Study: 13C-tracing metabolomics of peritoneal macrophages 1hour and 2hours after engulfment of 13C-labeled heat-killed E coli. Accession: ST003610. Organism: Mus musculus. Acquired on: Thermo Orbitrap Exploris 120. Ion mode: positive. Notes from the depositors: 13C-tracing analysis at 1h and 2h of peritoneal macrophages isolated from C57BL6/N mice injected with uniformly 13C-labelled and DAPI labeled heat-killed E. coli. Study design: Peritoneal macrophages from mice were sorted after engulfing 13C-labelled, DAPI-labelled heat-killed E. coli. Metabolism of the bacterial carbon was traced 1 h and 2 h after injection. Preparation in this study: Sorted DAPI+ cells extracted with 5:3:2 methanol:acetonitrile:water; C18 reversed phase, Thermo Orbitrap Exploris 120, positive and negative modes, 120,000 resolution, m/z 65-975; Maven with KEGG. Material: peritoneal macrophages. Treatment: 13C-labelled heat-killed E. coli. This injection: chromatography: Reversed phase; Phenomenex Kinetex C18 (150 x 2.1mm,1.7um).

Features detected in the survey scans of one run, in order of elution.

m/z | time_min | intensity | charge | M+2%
279.019 | 1.90 | 1.1e5 | - | -
309.206 | 1.90 | 8.9e4 | - | -
269.211 | 1.90 | 7.0e4 | - | -
403.178 | 1.90 | 6.9e4 | - | -
160.984 | 1.90 | 6.7e4 | - | -
143.981 | 1.90 | 5.4e4 | - | -
255.159 | 1.90 | 5.2e4 | - | -
360.238 | 1.90 | 4.6e4 | - | -
90.507 | 1.90 | 9.2e5 | - | -
130.522 | 1.90 | 4.1e5 | - | -
91.505 | 1.90 | 3.9e5 | - | -
207.018 | 1.90 | 3.4e5 | - | -
131.035 | 1.90 | 2.2e5 | - | -
209.013 | 1.90 | 1.3e5 | - | -
154.994 | 1.90 | 1.0e5 | - | -
482.361 | 1.90 | 7.1e4 | - | -
125.530 | 1.90 | 6.1e4 | - | -
160.973 | 1.90 | 5.5e4 | - | -
166.112 | 1.90 | 5.1e4 | - | -
101.012 | 1.90 | 4.9e4 | - | -
88.509 | 1.91 | 1.0e6 | - | -
114.017 | 1.91 | 2.1e5 | - | -
165.991 | 1.91 | 1.3e5 | - | -
183.078 | 1.91 | 1.1e5 | - | -
411.304 | 1.91 | 7.5e4 | - | -
226.012 | 1.91 | 7.0e4 | - | -
143.107 | 1.91 | 5.8e4 | - | -
131.023 | 1.91 | 5.7e4 | - | -
268.063 | 1.91 | 2.2e5 | - | -
183.138 | 1.91 | 8.4e4 | - | -
193.504 | 1.91 | 6.8e4 | - | -
330.675 | 1.91 | 6.3e4 | - | -
401.267 | 1.91 | 4.6e4 | - | -
131.534 | 1.92 | 1.2e6 | - | -
205.017 | 1.92 | 3.0e5 | - | -
186.131 | 1.92 | 1.8e5 | - | -
132.035 | 1.92 | 1.5e5 | - | -
213.185 | 1.92 | 1.5e5 | - | -
216.196 | 1.92 | 9.9e4 | - | -
233.078 | 1.92 | 6.9e4 | - | -
153.127 | 1.92 | 5.8e4 | - | -
221.190 | 1.92 | 5.7e4 | - | -
131.022 | 1.92 | 5.4e4 | - | -
167.986 | 1.92 | 5.1e4 | - | -
197.117 | 1.92 | 4.8e4 | - | -
100.014 | 1.92 | 1.2e5 | - | -
335.106 | 1.92 | 1.0e5 | - | -
219.195 | 1.92 | 9.4e4 | - | -
790.560 | 1.92 | 9.2e4 | - | -
353.145 | 1.92 | 7.4e4 | - | -
154.986 | 1.92 | 6.5e4 | - | -
398.903 | 1.92 | 5.6e4 | - | -
332.207 | 1.92 | 5.3e4 | - | -
111.519 | 1.93 | 4.1e5 | - | -
200.164 | 1.93 | 1.1e5 | - | -
433.298 | 1.93 | 9.0e4 | - | -
222.146 | 1.93 | 8.5e4 | - | -
420.259 | 1.93 | 6.2e4 | - | -
132.531 | 1.93 | 4.7e5 | - | -
110.023 | 1.93 | 2.9e5 | - | -
115.076 | 1.93 | 1.7e5 | - | -
376.233 | 1.93 | 7.1e4 | - | -
295.152 | 1.93 | 6.1e4 | - | -
318.191 | 1.93 | 5.9e4 | - | -
226.180 | 1.93 | 5.4e5 | 1 | -
68.993 | 1.93 | 5.3e5 | - | -
244.191 | 1.93 | 4.6e5 | 1 | -
266.173 | 1.93 | 1.3e5 | - | -
174.957 | 1.93 | 1.1e5 | - | -
315.134 | 1.93 | 5.8e4 | - | -
524.371 | 1.94 | 6.8e5 | 1 | -
250.619 | 1.94 | 2.6e5 | 2 | -
407.756 | 1.94 | 1.8e5 | - | -
175.169 | 1.94 | 1.2e5 | - | -
200.237 | 1.94 | 1.0e5 | - | -
133.033 | 1.94 | 7.3e4 | - | -
367.173 | 1.94 | 6.8e4 | - | -
371.316 | 1.94 | 6.4e4 | - | -
199.131 | 1.94 | 6.0e4 | - | -
459.204 | 1.94 | 5.5e4 | - | -
362.217 | 1.94 | 4.7e4 | - | -
194.118 | 1.94 | 4.7e4 | - | -
387.274 | 1.94 | 1.0e6 | 1 | -
405.285 | 1.94 | 6.7e5 | 1 | -
422.311 | 1.94 | 4.3e5 | 1 | -
230.106 | 1.94 | 2.6e5 | 2 | -
369.264 | 1.94 | 1.3e5 | - | -
251.619 | 1.94 | 6.3e4 | - | -
421.265 | 1.94 | 5.3e4 | - | -
110.023 | 1.95 | 2.8e5 | - | -
290.269 | 1.95 | 1.8e5 | - | -
301.285 | 1.95 | 1.8e5 | 1 | -
111.023 | 1.95 | 1.4e5 | - | -
271.274 | 1.95 | 8.1e4 | - | -
316.285 | 1.95 | 8.1e4 | - | -
110.025 | 1.95 | 6.6e4 | - | -
230.248 | 1.95 | 3.6e5 | 1 | -
435.307 | 1.95 | 6.3e4 | - | -
245.211 | 1.96 | 2.1e5 | - | -
434.306 | 1.96 | 1.5e5 | 2 | -
131.035 | 1.96 | 1.2e5 | - | -
313.929 | 1.96 | 7.3e4 | - | -
181.122 | 1.96 | 6.9e4 | - | -
408.271 | 1.96 | 6.8e4 | - | -
249.221 | 1.96 | 5.1e4 | - | -
443.241 | 1.96 | 4.7e4 | - | -
227.201 | 1.96 | 4.0e5 | 1 | -
272.258 | 1.96 | 1.2e5 | - | -
267.193 | 1.96 | 1.1e5 | - | -
285.290 | 1.96 | 7.4e4 | - | -
186.222 | 1.97 | 1.1e5 | - | -
182.962 | 1.97 | 8.0e4 | - | -
409.724 | 1.97 | 5.6e4 | - | -
288.253 | 1.97 | 4.9e4 | - | -
433.799 | 1.97 | 4.8e4 | - | -
216.141 | 1.97 | 2.9e5 | 1 | -
215.164 | 1.97 | 1.2e5 | - | -
420.764 | 1.97 | 9.6e4 | - | -
209.946 | 1.97 | 7.5e4 | - | -
99.081 | 1.97 | 6.8e4 | - | -
179.143 | 1.97 | 6.3e4 | - | -
311.222 | 1.97 | 6.0e4 | - | -
343.296 | 1.98 | 1.1e6 | 1 | -
214.180 | 1.98 | 4.8e5 | 1 | -
236.162 | 1.98 | 2.8e5 | - | -
415.261 | 1.98 | 1.3e5 | 2 | -
227.164 | 1.98 | 1.1e5 | - | -
240.232 | 1.98 | 8.5e4 | - | -
334.186 | 1.98 | 6.1e4 | - | -
293.211 | 1.98 | 4.8e4 | - | -
365.278 | 1.98 | 2.1e5 | 1 | -
197.154 | 1.98 | 1.3e5 | - | -
346.259 | 1.98 | 7.4e4 | - | -
429.217 | 1.98 | 5.9e4 | - | -
223.988 | 1.98 | 8.7e5 | - | -
163.112 | 1.98 | 4.6e5 | 1 | -
502.293 | 1.98 | 2.3e5 | 1 | -
166.086 | 1.98 | 1.8e5 | - | -
298.274 | 1.98 | 7.1e4 | - | -
410.239 | 1.98 | 6.2e4 | - | -
446.239 | 1.98 | 5.1e4 | - | -
235.114 | 1.99 | 7.3e4 | - | -
364.269 | 1.99 | 6.7e4 | - | -
400.766 | 1.99 | 6.4e4 | - | -
225.108 | 1.99 | 4.8e4 | - | -
213.600 | 1.99 | 6.5e5 | 2 | -
234.114 | 1.99 | 2.4e5 | 2 | -
277.128 | 1.99 | 2.0e5 | - | -
426.194 | 1.99 | 2.0e5 | 1 | 32
214.601 | 1.99 | 7.9e4 | - | -
311.146 | 1.99 | 5.4e4 | - | -
230.248 | 2.00 | 9.1e5 | 1 | -
387.274 | 2.00 | 8.8e5 | - | -
313.237 | 2.00 | 8.3e5 | 1 | -
299.110 | 2.00 | 3.7e5 | 1 | -
385.167 | 2.00 | 1.9e5 | 1 | -
277.216 | 2.00 | 1.2e5 | - | -
348.274 | 2.00 | 1.1e5 | - | -
322.186 | 2.00 | 1.0e5 | - | -
421.144 | 2.00 | 9.6e4 | - | -
223.133 | 2.00 | 7.2e4 | - | -
443.126 | 2.00 | 7.2e4 | - | -
426.171 | 2.00 | 7.1e4 | - | -
453.155 | 2.00 | 5.8e4 | - | -
349.199 | 2.00 | 5.8e4 | - | -
203.091 | 2.00 | 5.7e4 | - | -
376.306 | 2.00 | 5.1e4 | - | -
411.188 | 2.00 | 4.7e4 | - | -
405.285 | 2.00 | 1.4e6 | 1 | -
109.522 | 2.00 | 2.5e5 | - | -
327.141 | 2.00 | 1.2e5 | - | -
450.343 | 2.00 | 1.2e5 | - | -
375.212 | 2.00 | 9.5e4 | - | -
443.241 | 2.00 | 8.8e4 | - | -
155.143 | 2.00 | 8.8e4 | - | -
185.117 | 2.00 | 8.3e4 | - | -
230.106 | 2.01 | 1.4e5 | 2 | -
408.258 | 2.01 | 9.2e4 | - | -
195.138 | 2.01 | 7.4e4 | - | -
155.107 | 2.01 | 6.9e4 | - | -
459.204 | 2.01 | 6.0e4 | - | -
225.185 | 2.01 | 5.5e4 | - | -
111.023 | 2.01 | 7.0e4 | - | -
136.022 | 2.01 | 6.4e4 | - | -
383.204 | 2.01 | 4.9e4 | - | -
336.202 | 2.01 | 4.8e4 | - | -
241.216 | 2.02 | 8.2e4 | - | -
526.293 | 2.02 | 4.8e4 | - | -
228.196 | 2.02 | 1.1e6 | 1 | -
385.183 | 2.02 | 1.0e5 | - | -
143.143 | 2.02 | 7.3e4 | - | -
393.298 | 2.02 | 6.8e4 | - | -
294.240 | 2.02 | 1.1e6 | 1 | -
302.305 | 2.02 | 5.4e5 | 1 | -
261.110 | 2.02 | 1.7e5 | - | -
318.300 | 2.02 | 1.2e5 | - | -
211.169 | 2.02 | 8.9e4 | - | -
69.070 | 2.02 | 7.5e4 | - | -
193.159 | 2.02 | 6.9e4 | - | -
546.353 | 2.02 | 6.3e4 | - | -
308.088 | 2.02 | 6.0e4 | - | -
324.301 | 2.02 | 5.8e4 | - | -
328.601 | 2.02 | 5.4e4 | - | -
716.102 | 2.02 | 4.9e4 | - | -
221.994 | 2.03 | 5.8e4 | - | -
273.254 | 2.03 | 4.8e4 | - | -
351.214 | 2.03 | 1.6e5 | - | -
329.316 | 2.03 | 9.2e4 | - | -
367.991 | 2.03 | 8.8e4 | - | -
265.177 | 2.03 | 5.3e4 | - | -
173.154 | 2.03 | 5.2e4 | - | -
263.162 | 2.03 | 4.9e4 | - | -
294.866 | 2.03 | 4.6e4 | - | -
213.146 | 2.04 | 1.2e6 | 1 | -
614.182 | 2.04 | 2.6e5 | 1 | -
425.215 | 2.04 | 2.4e5 | 1 | -
270.316 | 2.04 | 1.6e5 | - | -
321.240 | 2.04 | 8.6e4 | - | -
369.225 | 2.04 | 8.1e4 | - | -
68.576 | 2.04 | 7.8e4 | - | -
372.882 | 2.04 | 5.3e4 | - | -
247.227 | 2.04 | 4.7e4 | - | -
101.035 | 2.04 | 4.7e4 | - | -
68.464 | 2.04 | 2.3e5 | - | -
657.204 | 2.04 | 2.0e5 | 1 | -
90.008 | 2.04 | 1.6e5 | - | -
416.337 | 2.04 | 1.5e5 | - | -
191.164 | 2.04 | 1.3e5 | - | -
335.219 | 2.04 | 8.8e4 | - | -
300.290 | 2.05 | 7.6e5 | 1 | -
684.165 | 2.05 | 5.0e5 | 1 | -
223.064 | 2.05 | 1.7e5 | - | -
425.136 | 2.05 | 1.7e5 | - | -
706.147 | 2.05 | 1.2e5 | 1 | -
409.162 | 2.05 | 1.3e6 | 1 | -
163.112 | 2.05 | 1.2e6 | 1 | -
387.180 | 2.05 | 5.9e5 | 1 | -
404.207 | 2.05 | 5.5e5 | 1 | -
502.293 | 2.05 | 3.1e5 | - | -
301.075 | 2.05 | 3.0e5 | 1 | -
372.311 | 2.05 | 2.7e5 | 1 | -
282.279 | 2.05 | 1.9e5 | 1 | -
397.325 | 2.05 | 1.7e5 | - | -
221.117 | 2.05 | 5.7e4 | - | -
455.217 | 2.05 | 5.7e4 | - | -
894.263 | 2.05 | 5.6e4 | - | -
279.093 | 2.06 | 1.1e6 | 1 | -
374.326 | 2.06 | 3.6e5 | 1 | -
340.357 | 2.06 | 8.3e4 | - | -
151.112 | 2.06 | 4.6e4 | - | -
151.075 | 2.06 | 1.9e5 | - | -
203.201 | 2.06 | 1.4e5 | - | -
210.185 | 2.06 | 9.0e4 | - | -
411.189 | 2.06 | 6.9e4 | - | -
669.180 | 2.06 | 6.4e4 | - | -
739.403 | 2.06 | 6.0e4 | - | -
674.136 | 2.06 | 4.6e4 | - | -
313.237 | 2.07 | 1.0e6 | 1 | -
385.167 | 2.07 | 2.3e5 | 1 | 30
375.212 | 2.07 | 2.1e5 | - | -
213.600 | 2.07 | 1.5e5 | - | -
277.216 | 2.07 | 1.4e5 | - | -
369.204 | 2.07 | 1.3e5 | - | -
348.274 | 2.07 | 1.0e5 | - | -
376.306 | 2.07 | 8.6e4 | - | -
185.154 | 2.07 | 8.5e4 | - | -
214.253 | 2.07 | 7.5e4 | - | -
211.133 | 2.07 | 7.2e4 | - | -
705.453 | 2.07 | 6.8e4 | - | -
470.309 | 2.07 | 5.9e4 | - | -
426.171 | 2.07 | 5.9e4 | - | -
443.126 | 2.07 | 4.9e4 | - | -
686.171 | 2.07 | 4.6e4 | - | -
767.435 | 2.07 | 3.3e5 | 1 | -
192.138 | 2.07 | 1.4e5 | - | -
185.117 | 2.07 | 8.2e4 | - | -
601.375 | 2.07 | 5.0e4 | - | -
442.353 | 2.07 | 4.8e4 | - | -
283.190 | 2.07 | 4.6e4 | - | -
398.328 | 2.07 | 1.1e5 | - | -
446.254 | 2.07 | 4.9e4 | - | -
484.253 | 2.07 | 4.7e4 | - | -
255.232 | 2.08 | 1.3e5 | - | -
153.113 | 2.08 | 1.3e5 | - | -
342.373 | 2.08 | 1.3e5 | - | -
400.342 | 2.08 | 8.5e4 | - | -
579.362 | 2.08 | 7.0e4 | 2 | -
381.243 | 2.08 | 6.2e4 | - | -
167.129 | 2.08 | 5.4e4 | - | -
243.196 | 2.08 | 4.6e4 | - | -
304.300 | 2.08 | 8.5e5 | 1 | -
225.196 | 2.08 | 2.2e5 | - | -
423.235 | 2.08 | 1.1e5 | - | -
279.157 | 2.08 | 9.0e4 | - | -
335.306 | 2.08 | 8.5e4 | - | -
225.148 | 2.08 | 7.3e4 | - | -
580.272 | 2.08 | 5.7e4 | - | -
323.183 | 2.08 | 5.5e4 | - | -
371.327 | 2.09 | 1.1e6 | 1 | -
393.309 | 2.09 | 6.9e5 | 1 | -
535.335 | 2.09 | 1.5e5 | 2 | -
557.348 | 2.09 | 1.0e5 | 2 | -
448.342 | 2.09 | 8.1e4 | - | -
268.263 | 2.09 | 6.7e4 | - | -
531.242 | 2.09 | 6.7e4 | - | -
242.211 | 2.09 | 5.0e4 | - | -
329.005 | 2.09 | 2.8e5 | - | -
327.008 | 2.09 | 2.8e5 | - | -
513.322 | 2.09 | 1.5e5 | 2 | -
311.185 | 2.09 | 1.1e5 | - | -
299.183 | 2.09 | 9.6e4 | - | -
140.068 | 2.09 | 8.6e4 | - | -
331.002 | 2.09 | 8.6e4 | - | -
773.323 | 2.09 | 8.6e4 | - | -
493.786 | 2.09 | 7.2e4 | - | -
383.259 | 2.09 | 7.1e4 | - | -
343.266 | 2.09 | 6.8e4 | - | -
273.242 | 2.09 | 6.8e4 | - | -
471.774 | 2.09 | 5.7e4 | - | -
703.508 | 2.09 | 4.9e4 | 2 | -
469.296 | 2.10 | 1.7e5 | - | -
491.309 | 2.10 | 1.6e5 | 2 | -
103.087 | 2.10 | 8.7e4 | - | -
199.180 | 2.10 | 8.4e4 | - | -
333.204 | 2.10 | 6.4e4 | - | -
151.098 | 2.10 | 5.6e4 | - | -
109.076 | 2.10 | 5.1e4 | - | -
766.573 | 2.10 | 5.1e4 | - | -
792.588 | 2.10 | 4.6e4 | - | -
144.982 | 2.10 | 6.7e5 | - | -
398.241 | 2.10 | 1.1e5 | - | -
376.260 | 2.10 | 1.1e5 | - | -
388.342 | 2.10 | 8.7e4 | - | -
457.205 | 2.10 | 7.7e4 | - | -
449.760 | 2.10 | 5.8e4 | - | -
153.139 | 2.11 | 5.8e5 | - | -
393.286 | 2.11 | 3.2e5 | 1 | -
767.435 | 2.11 | 2.8e5 | 1 | -
447.283 | 2.11 | 8.5e4 | - | -
242.284 | 2.11 | 7.2e4 | - | -
404.124 | 2.11 | 6.2e4 | - | -
515.552 | 2.11 | 5.3e4 | - | -
113.071 | 2.11 | 8.3e5 | - | -
83.060 | 2.11 | 7.7e5 | - | -
124.087 | 2.11 | 5.3e5 | - | -
99.056 | 2.11 | 3.4e5 | - | -
462.249 | 2.11 | 2.8e5 | 1 | -
140.082 | 2.11 | 2.6e5 | - | -
101.071 | 2.11 | 2.3e5 | - | -
444.239 | 2.11 | 2.0e5 | 1 | -
476.265 | 2.11 | 1.9e5 | - | -
276.095 | 2.11 | 1.6e5 | 2 | -
571.393 | 2.11 | 1.2e5 | - | -
122.071 | 2.11 | 9.3e4 | - | -
101.035 | 2.11 | 9.1e4 | - | -
151.112 | 2.11 | 9.0e4 | - | -
76.039 | 2.11 | 8.0e4 | - | -
99.092 | 2.11 | 5.4e4 | - | -
281.138 | 2.11 | 1.2e6 | 1 | -
867.372 | 2.11 | 8.3e5 | 1 | 19
446.254 | 2.11 | 5.3e5 | 1 | -
397.201 | 2.11 | 5.2e5 | 1 | -
255.582 | 2.11 | 4.7e5 | 2 | -
119.084 | 2.11 | 4.7e5 | - | -
295.118 | 2.11 | 4.6e5 | 1 | -
458.254 | 2.11 | 4.5e5 | 1 | -
505.181 | 2.11 | 3.7e5 | 1 | -
94.600 | 2.11 | 3.6e5 | - | -
495.152 | 2.11 | 3.0e5 | 1 | 31
94.050 | 2.11 | 2.8e5 | - | -
119.086 | 2.11 | 2.7e5 | - | -
555.318 | 2.11 | 2.5e5 | 1 | -
235.069 | 2.11 | 2.1e5 | 2 | -
672.484 | 2.11 | 2.0e5 | 1 | -
572.359 | 2.11 | 1.8e5 | 1 | -
299.149 | 2.11 | 1.7e5 | - | -
94.712 | 2.11 | 1.6e5 | - | -
488.301 | 2.11 | 1.6e5 | 1 | -
235.133 | 2.11 | 1.5e5 | - | -
573.169 | 2.11 | 1.4e5 | - | -
172.170 | 2.11 | 1.3e5 | - | -
94.161 | 2.11 | 1.3e5 | - | -
103.803 | 2.11 | 1.3e5 | - | -
531.275 | 2.11 | 1.2e5 | - | -
109.299 | 2.11 | 1.1e5 | - | -
249.206 | 2.11 | 1.0e5 | - | -
537.118 | 2.11 | 1.0e5 | - | -
271.188 | 2.11 | 1.0e5 | - | -
119.087 | 2.11 | 8.4e4 | - | -
442.171 | 2.11 | 7.9e4 | - | -
510.134 | 2.11 | 7.3e4 | - | -
551.858 | 2.11 | 7.1e4 | - | -
744.454 | 2.11 | 6.5e4 | - | -
385.333 | 2.11 | 6.0e4 | - | -
532.291 | 2.11 | 5.8e4 | - | -
593.908 | 2.11 | 5.3e4 | - | -
120.026 | 2.11 | 4.8e4 | - | -
202.078 | 2.12 | 1.0e6 | - | -
515.136 | 2.12 | 2.4e5 | 1 | 35
135.081 | 2.12 | 2.3e5 | - | -
